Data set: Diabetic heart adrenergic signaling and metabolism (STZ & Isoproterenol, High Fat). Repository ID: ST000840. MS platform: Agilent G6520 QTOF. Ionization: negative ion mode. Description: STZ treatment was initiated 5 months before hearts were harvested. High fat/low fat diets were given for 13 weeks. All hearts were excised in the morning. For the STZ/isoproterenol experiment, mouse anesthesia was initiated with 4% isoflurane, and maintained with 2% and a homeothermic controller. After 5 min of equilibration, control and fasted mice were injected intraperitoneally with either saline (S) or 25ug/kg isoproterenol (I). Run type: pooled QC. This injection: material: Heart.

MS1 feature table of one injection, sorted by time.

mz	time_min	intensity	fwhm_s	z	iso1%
294.882	22.92	8.4e2	10	-	-
116.954	22.94	1.6e3	61	-	-
174.946	22.96	2.1e3	46	-	-
260.909	22.96	9.9e2	37	-	-
256.226	23.01	8.4e2	25	-	-
311.895	23.02	8.4e2	46	-	-
294.877	23.06	9.5e2	29	-	-
938.970	23.06	8.6e2	63	-	-
196.897	23.07	1.6e3	43	-	-
397.850	23.07	9.9e2	40	-	-
280.225	23.12	9.7e2	37	-	-
314.893	23.14	1.2e3	81	-	-
366.876	23.24	1.1e3	45	-	-
324.925	23.29	3.0e3	9	-	-
78.955	23.29	2.2e3	8	-	-
246.949	23.29	9.7e2	10	-	-
402.977	23.29	8.2e2	12	-	-
402.897	23.31	1.5e3	11	-	-
168.974	23.32	2.6e3	10	-	-
156.939	23.32	1.8e3	121	-	-
194.926	23.32	1.8e3	8	-	-
194.898	23.34	2.5e3	12	-	-
150.962	23.34	1.2e3	11	-	-
116.950	23.37	1.3e3	26	-	-
474.829	23.37	8.8e2	36	1	47
294.876	23.39	9.6e2	17	-	-
260.910	23.44	9.9e2	27	-	-
274.872	23.46	1.3e3	11	-	-
280.226	23.46	1.1e3	109	-	-
713.150	23.47	1.0e3	10	-	-
214.906	23.49	2.0e3	130	-	-
198.948	23.51	2.1e3	11	-	-
310.891	23.52	2.6e3	253	-	-
350.847	23.52	9.5e2	96	-	-
293.880	23.54	1.1e3	62	-	-
418.097	23.65	1.8e3	12	-	-
230.908	23.65	8.4e2	105	-	-
433.281	23.65	8.3e2	46	-	-
311.895	23.69	1.1e3	34	-	-
370.856	23.69	9.8e2	74	-	-
